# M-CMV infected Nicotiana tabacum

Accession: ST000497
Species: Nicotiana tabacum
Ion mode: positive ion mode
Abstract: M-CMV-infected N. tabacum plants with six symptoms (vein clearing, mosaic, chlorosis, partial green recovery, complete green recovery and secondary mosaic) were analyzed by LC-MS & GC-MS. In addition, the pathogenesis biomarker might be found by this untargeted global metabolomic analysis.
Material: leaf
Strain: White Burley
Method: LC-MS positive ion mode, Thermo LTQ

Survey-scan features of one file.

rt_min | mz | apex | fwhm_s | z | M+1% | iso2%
6.15 | 878.8 | 2.9e4 | 9 | - | - | -
6.15 | 587.4 | 2.5e4 | 6 | - | - | -
6.15 | 551.7 | 2.5e4 | 3 | 1 | 55 | 28
6.15 | 855.7 | 1.8e4 | 3 | 1 | 68 | -
6.15 | 705.8 | 1.8e4 | 6 | - | - | -
6.15 | 652.6 | 1.5e4 | 2 | 1 | 64 | -
6.15 | 786.5 | 1.4e4 | 6 | - | - | -
6.15 | 986.3 | 1.4e4 | 3 | - | - | -
6.15 | 599.6 | 1.3e4 | 3 | - | - | -
6.15 | 937.9 | 1.2e4 | 9 | 1 | 72 | -
6.15 | 536.3 | 1.2e4 | 5 | - | - | -
6.15 | 239.3 | 1.2e4 | 8 | - | - | -
6.15 | 920.7 | 9.9e3 | 11 | - | - | -
6.15 | 632.6 | 9.1e3 | 6 | - | - | -
6.16 | 568.6 | 4.6e4 | 2 | 1 | 53 | 19
6.16 | 908.3 | 4.5e4 | 7 | - | - | -
6.16 | 885.5 | 3.3e4 | 4 | - | - | -
6.16 | 628.3 | 3.1e4 | 5 | - | - | -
6.16 | 791.9 | 2.8e4 | 5 | 1 | 57 | -
6.16 | 766.2 | 1.2e4 | 6 | - | - | -
6.16 | 955.8 | 1.2e4 | 3 | - | - | -
6.16 | 875.7 | 1.1e4 | 15 | - | - | -
6.16 | 348.4 | 1.1e4 | 4 | - | - | -
6.16 | 849.2 | 1.1e4 | 5 | - | - | -
6.16 | 332.3 | 1.0e4 | 8 | - | - | -
6.16 | 899.8 | 9.7e3 | 9 | - | - | -
6.17 | 883.8 | 1.8e4 | 4 | - | - | -
6.17 | 787.1 | 1.5e4 | 2 | - | - | -
6.17 | 785.9 | 1.4e4 | 5 | - | - | -
6.17 | 893.7 | 1.2e4 | 4 | 1 | 63 | -
6.17 | 405.3 | 1.2e4 | 3 | - | - | -
6.17 | 833.1 | 9.4e3 | 8 | - | - | -
6.17 | 664.0 | 9.1e3 | 4 | - | - | -
6.17 | 379.3 | 9.1e3 | 7 | - | - | -
6.18 | 962.5 | 5.4e4 | 5 | - | - | -
6.18 | 892.0 | 1.4e4 | 4 | - | - | -
6.18 | 939.8 | 1.1e4 | 4 | - | - | -
6.18 | 851.8 | 1.1e4 | 4 | - | - | -
6.18 | 853.5 | 1.0e4 | 3 | - | - | -
6.18 | 906.2 | 4.6e4 | 15 | - | - | -
6.18 | 980.1 | 2.4e4 | 10 | - | - | -
6.18 | 911.2 | 1.5e4 | 2 | - | - | -
6.18 | 858.8 | 1.0e4 | 13 | - | - | -
6.19 | 982.2 | 3.2e4 | 8 | - | - | -
6.19 | 633.8 | 1.5e4 | 5 | - | - | -
6.19 | 819.4 | 1.5e4 | 2 | - | - | -
6.19 | 640.7 | 1.2e4 | 7 | 1 | 62 | -
6.19 | 984.1 | 1.2e4 | 6 | - | - | -
6.20 | 963.6 | 2.7e4 | 6 | - | - | -
6.20 | 865.3 | 2.1e4 | 6 | - | - | -
6.20 | 390.3 | 1.5e4 | 4 | - | - | -
6.20 | 691.4 | 1.1e4 | 3 | - | - | -
6.20 | 777.9 | 9.6e3 | 4 | - | - | -
6.21 | 864.3 | 2.1e4 | 2 | - | - | -
6.21 | 760.0 | 1.8e4 | 6 | - | - | -
6.21 | 823.9 | 1.1e4 | 8 | - | - | -
6.21 | 880.3 | 2.9e4 | 4 | - | - | -
6.21 | 910.5 | 2.7e4 | 6 | - | - | -
6.21 | 981.2 | 2.5e4 | 8 | - | - | -
6.21 | 301.3 | 2.3e4 | 8 | 1 | 34 | -
6.21 | 983.2 | 1.9e4 | 9 | - | - | -
6.21 | 892.6 | 1.8e4 | 7 | - | - | -
6.21 | 862.9 | 1.8e4 | 11 | - | - | -
6.21 | 921.6 | 1.6e4 | 10 | - | - | -
6.21 | 952.6 | 1.5e4 | 6 | - | - | -
6.21 | 780.1 | 1.5e4 | 3 | - | - | -
6.21 | 940.8 | 1.5e4 | 2 | - | - | -
6.21 | 820.4 | 1.5e4 | 4 | - | - | -
6.21 | 938.7 | 1.4e4 | 9 | - | - | -
6.21 | 390.7 | 1.2e4 | 5 | - | - | -
6.21 | 394.6 | 1.2e4 | 6 | - | - | -
6.21 | 784.6 | 1.2e4 | 5 | - | - | -
6.21 | 837.6 | 1.1e4 | 9 | 1 | 76 | -
6.21 | 994.7 | 1.1e4 | 11 | - | - | -
6.21 | 392.3 | 9.7e3 | 23 | - | - | -
6.21 | 658.2 | 9.4e3 | 6 | - | - | -
6.22 | 409.2 | 5.1e4 | 2 | 1 | 22 | -
6.22 | 885.7 | 4.6e4 | 9 | - | - | -
6.22 | 607.9 | 3.0e4 | 4 | - | - | -
6.22 | 797.7 | 2.3e4 | 6 | - | - | -
6.22 | 924.7 | 2.2e4 | 5 | - | - | -
6.22 | 862.5 | 2.1e4 | 3 | - | - | -
6.22 | 683.5 | 2.0e4 | 10 | - | - | -
6.22 | 850.7 | 1.7e4 | 4 | - | - | -
6.22 | 811.9 | 1.6e4 | 4 | - | - | -
6.22 | 780.7 | 1.6e4 | 8 | - | - | -
6.22 | 947.8 | 1.5e4 | 7 | 1 | 54 | -
6.22 | 537.3 | 1.5e4 | 1 | - | - | -
6.22 | 902.8 | 1.4e4 | 17 | - | - | -
6.22 | 827.4 | 1.4e4 | 6 | - | - | -
6.22 | 388.2 | 1.4e4 | 7 | - | - | -
6.22 | 691.5 | 1.4e4 | 7 | - | - | -
6.22 | 828.3 | 1.3e4 | 4 | - | - | -
6.22 | 223.3 | 1.3e4 | 7 | - | - | -
6.22 | 686.5 | 1.3e4 | 4 | 1 | 59 | -
6.22 | 936.8 | 1.2e4 | 8 | - | - | -
6.22 | 740.7 | 1.2e4 | 9 | - | - | -
6.22 | 891.6 | 1.2e4 | 7 | - | - | -
6.22 | 419.4 | 1.1e4 | 6 | - | - | -
6.22 | 664.5 | 1.1e4 | 6 | - | - | -
6.22 | 618.0 | 1.1e4 | 4 | - | - | -
6.22 | 710.7 | 1.1e4 | 6 | - | - | -
6.22 | 900.9 | 1.1e4 | 4 | - | - | -
6.22 | 632.0 | 1.0e4 | 5 | - | - | -
6.22 | 897.6 | 9.9e3 | 4 | - | - | -
6.22 | 726.7 | 9.8e3 | 4 | 1 | 59 | -
6.22 | 758.4 | 9.6e3 | 5 | - | - | -
6.22 | 316.3 | 9.5e3 | 2 | - | - | -
6.22 | 688.5 | 9.3e3 | 8 | - | - | -
6.23 | 801.5 | 3.4e4 | 5 | - | - | -
6.23 | 585.7 | 3.0e4 | 3 | - | - | -
6.23 | 922.6 | 2.3e4 | 6 | - | - | -
6.23 | 192.3 | 1.6e4 | 3 | - | - | -
6.23 | 809.8 | 1.5e4 | 7 | - | - | -
6.23 | 964.6 | 1.5e4 | 7 | - | - | -
6.23 | 890.1 | 1.1e4 | 4 | - | - | -
6.23 | 854.6 | 1.0e4 | 7 | - | - | -
6.23 | 536.1 | 1.0e4 | 8 | - | - | -
6.23 | 973.6 | 9.2e3 | 6 | - | - | -
6.23 | 910.8 | 1.7e4 | 6 | - | - | -
6.23 | 822.7 | 1.3e4 | 10 | - | - | -
6.23 | 916.2 | 1.3e4 | 7 | - | - | -
6.23 | 462.1 | 1.2e4 | 5 | - | - | -
6.23 | 984.3 | 1.1e4 | 4 | - | - | -
6.23 | 756.7 | 1.1e4 | 9 | - | - | -
6.23 | 998.6 | 1.1e4 | 5 | - | - | -
6.23 | 917.6 | 1.0e4 | 5 | - | - | -
6.24 | 847.5 | 3.3e4 | 4 | 1 | 44 | -
6.24 | 905.7 | 2.7e4 | 5 | - | - | -
6.24 | 844.8 | 2.1e4 | 6 | - | - | -
6.24 | 835.4 | 1.8e4 | 6 | - | - | -
6.24 | 955.9 | 1.8e4 | 4 | 1 | 64 | -
6.24 | 788.8 | 1.7e4 | 6 | - | - | -
6.24 | 863.8 | 1.4e4 | 5 | - | - | -
6.24 | 655.5 | 1.3e4 | 4 | - | - | -
6.24 | 684.4 | 1.2e4 | 8 | - | - | -
6.24 | 628.7 | 1.1e4 | 5 | - | - | -
6.24 | 295.4 | 1.0e4 | 10 | - | - | -
6.24 | 919.7 | 9.7e3 | 12 | - | - | -
6.25 | 886.8 | 3.4e4 | 6 | - | - | -
6.25 | 842.5 | 2.5e4 | 5 | 1 | 38 | -
6.25 | 703.6 | 1.9e4 | 8 | - | - | -
6.25 | 892.3 | 1.6e4 | 2 | - | - | -
6.25 | 854.0 | 1.4e4 | 4 | - | - | -
6.25 | 950.5 | 1.3e4 | 4 | - | - | -
6.25 | 322.9 | 1.2e4 | 4 | - | - | -
6.25 | 941.2 | 9.3e3 | 5 | - | - | -
6.25 | 763.2 | 9.1e3 | 3 | - | - | -
6.26 | 864.8 | 2.2e4 | 6 | - | - | -
6.26 | 789.8 | 1.5e4 | 5 | - | - | -
6.26 | 878.4 | 1.4e4 | 3 | - | - | -
6.26 | 923.6 | 1.4e4 | 8 | - | - | -
6.26 | 689.7 | 1.3e4 | 6 | - | - | -
6.26 | 785.5 | 1.3e4 | 2 | - | - | -
6.26 | 681.9 | 1.2e4 | 2 | - | - | -
6.26 | 894.7 | 1.2e4 | 3 | 1 | 74 | -
6.26 | 868.7 | 1.1e4 | 4 | - | - | -
6.26 | 874.9 | 1.0e4 | 6 | - | - | -
6.26 | 889.7 | 1.0e4 | 3 | - | - | -
6.26 | 791.7 | 1.0e4 | 3 | - | - | -
6.27 | 909.0 | 2.3e4 | 2 | 1 | 71 | -
6.27 | 654.3 | 2.3e4 | 2 | - | - | -
6.27 | 714.5 | 1.9e4 | 6 | - | - | -
6.27 | 861.6 | 1.6e4 | 6 | - | - | -
6.27 | 659.6 | 1.5e4 | 4 | - | - | -
6.27 | 884.4 | 1.3e4 | 8 | - | - | -
6.27 | 852.6 | 1.3e4 | 8 | - | - | -
6.27 | 792.4 | 1.2e4 | 3 | - | - | -
6.27 | 816.8 | 1.2e4 | 9 | - | - | -
6.27 | 893.8 | 1.0e4 | 3 | - | - | -
6.27 | 326.3 | 9.4e3 | 2 | - | - | -
6.28 | 186.9 | 4.3e4 | 14 | - | - | -
6.28 | 839.8 | 3.8e4 | 4 | - | - | -
6.28 | 638.6 | 3.2e4 | 3 | 1 | 58 | -
6.28 | 141.0 | 2.8e4 | 7 | - | - | -
6.28 | 632.4 | 2.3e4 | 3 | - | - | -
6.28 | 637.6 | 1.6e4 | 4 | - | - | -
6.28 | 690.4 | 1.6e4 | 10 | - | - | -
6.28 | 981.4 | 1.5e4 | 2 | - | - | -
6.28 | 627.9 | 1.4e4 | 3 | - | - | -
6.28 | 930.6 | 1.3e4 | 3 | - | - | -
6.28 | 159.1 | 1.2e4 | 4 | - | - | -
6.28 | 953.8 | 2.2e4 | 3 | 1 | 84 | -
6.28 | 854.4 | 1.5e4 | 2 | - | - | -
6.28 | 948.6 | 1.4e4 | 4 | 1 | 85 | -
6.28 | 865.5 | 1.1e4 | 3 | - | - | -
6.28 | 538.3 | 1.0e4 | 3 | 1 | 48 | -
6.28 | 734.7 | 9.6e3 | 3 | - | - | -
6.29 | 907.9 | 1.9e4 | 2 | - | - | -
6.29 | 385.5 | 1.4e4 | 3 | - | - | -
6.30 | 882.3 | 5.6e4 | 6 | - | - | -
6.31 | 880.3 | 4.0e4 | 2 | 1 | 73 | -
6.31 | 207.1 | 1.1e4 | 15 | - | - | -
6.31 | 375.5 | 9.9e3 | 7 | - | - | -
6.31 | 601.1 | 9.1e3 | 4 | 1 | 36 | -
6.31 | 139.0 | 3.0e4 | 8 | - | - | -
6.31 | 359.3 | 1.1e4 | 4 | - | - | -
6.32 | 93.0 | 4.5e4 | 15 | - | - | -
6.32 | 200.9 | 3.7e4 | 11 | - | - | -
6.32 | 203.1 | 3.3e4 | 22 | - | - | -
